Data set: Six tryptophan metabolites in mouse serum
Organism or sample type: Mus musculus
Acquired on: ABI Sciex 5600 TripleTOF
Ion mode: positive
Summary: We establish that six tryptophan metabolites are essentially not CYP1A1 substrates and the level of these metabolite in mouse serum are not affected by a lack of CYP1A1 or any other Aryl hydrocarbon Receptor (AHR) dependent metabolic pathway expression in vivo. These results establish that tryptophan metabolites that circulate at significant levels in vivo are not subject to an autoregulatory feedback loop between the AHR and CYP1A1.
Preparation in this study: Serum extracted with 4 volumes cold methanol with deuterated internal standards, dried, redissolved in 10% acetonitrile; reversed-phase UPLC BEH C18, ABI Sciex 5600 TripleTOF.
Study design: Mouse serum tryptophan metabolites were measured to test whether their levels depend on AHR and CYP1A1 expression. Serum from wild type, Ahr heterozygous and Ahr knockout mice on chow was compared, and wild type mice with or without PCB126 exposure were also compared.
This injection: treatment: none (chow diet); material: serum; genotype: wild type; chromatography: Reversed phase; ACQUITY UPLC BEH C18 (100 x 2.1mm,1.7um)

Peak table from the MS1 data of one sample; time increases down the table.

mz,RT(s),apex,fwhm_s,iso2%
398.760,13,8.4e1,41,-
332.094,16,1.2e2,16,-
217.106,16,9.5e1,18,-
197.501,16,3.2e1,10,-
145.133,18,5.6e1,36,-
68.993,18,5.4e1,26,-
273.166,18,4.9e1,10,-
82.996,18,4.4e1,23,-
122.963,21,1.1e2,21,-
69.012,21,5.7e1,34,-
311.877,23,1.4e2,16,-
331.819,23,1.2e2,18,-
141.067,23,1.0e2,10,-
136.076,23,5.9e1,18,-
174.989,23,4.8e1,39,-
310.851,26,1.8e2,31,-
257.150,26,1.1e2,26,-
277.861,26,8.9e1,31,-
301.139,26,8.4e1,18,-
115.939,26,7.8e1,26,-
236.831,26,5.7e1,21,-
114.109,26,5.1e1,34,-
302.853,26,4.9e1,23,-
77.343,26,4.3e1,16,-
215.125,26,4.1e1,26,-
284.834,26,3.9e1,28,-
313.143,29,1.5e2,13,-
234.948,29,1.3e2,28,-
128.970,29,1.2e2,44,-
372.106,29,1.1e2,26,-
445.125,29,8.4e1,26,-
355.072,29,6.7e1,16,-
165.091,29,5.6e1,18,-
436.343,31,2.3e2,23,-
184.058,31,1.1e2,8,-
183.074,31,8.3e1,23,-
286.921,31,7.3e1,16,-
301.889,31,5.9e1,18,-
218.867,31,5.3e1,26,-
174.955,31,4.5e1,18,-
135.926,31,3.5e1,23,-
129.934,31,3.2e1,34,-
296.859,34,7.5e1,23,-
268.910,34,5.4e1,21,-
141.938,34,4.9e1,21,-
90.947,34,4.3e1,31,-
293.855,36,1.1e2,16,-
263.865,36,5.5e1,10,-
210.922,36,5.5e1,26,-
348.885,36,4.6e1,26,-
157.085,36,4.5e1,21,-
234.944,39,7.3e1,21,-
310.112,39,7.1e1,18,-
241.251,39,4.1e1,13,-
188.936,39,3.9e1,16,-
373.100,42,7.1e1,13,-
355.108,42,6.6e1,21,-
408.791,42,6.4e1,21,-
334.869,42,5.2e1,16,-
330.841,42,5.1e1,18,-
180.984,42,4.7e1,21,-
361.232,44,9.4e1,23,-
239.088,47,8.5e1,23,-
123.055,47,5.7e1,21,-
336.132,47,5.0e1,10,-
169.985,65,2.0e3,10,-
175.118,65,1.9e3,8,-
85.028,67,1.8e3,8,-
145.048,67,1.1e3,8,-
127.039,67,9.2e2,16,-
170.037,73,1.4e3,18,-
119.089,75,1.1e3,16,-
130.086,75,9.1e2,13,-
330.074,78,2.2e3,13,-
159.027,78,1.8e3,16,-
139.002,78,6.4e2,10,-
138.049,78,4.2e2,13,-
119.049,80,9.4e2,13,-
113.034,80,9.3e2,10,-
332.954,80,5.5e2,18,-
334.976,80,4.0e2,13,-
399.030,83,1.2e3,8,-
205.059,83,3.6e2,23,-
135.002,86,7.2e2,18,-
101.003,86,5.7e2,18,-
321.013,88,1.9e2,18,-
123.054,91,1.7e3,28,-
324.014,91,9.6e2,23,-
426.009,91,8.6e2,36,-
323.005,91,5.0e2,21,-
147.112,91,3.5e2,26,-
97.028,91,2.0e2,18,-
115.962,91,1.9e2,16,-
187.985,91,1.4e2,13,-
205.986,93,9.9e2,23,-
234.988,93,7.4e2,18,-
53.013,93,3.1e2,44,-
231.987,93,3.0e2,16,-
177.993,93,2.8e2,23,-
378.930,93,2.6e2,21,-
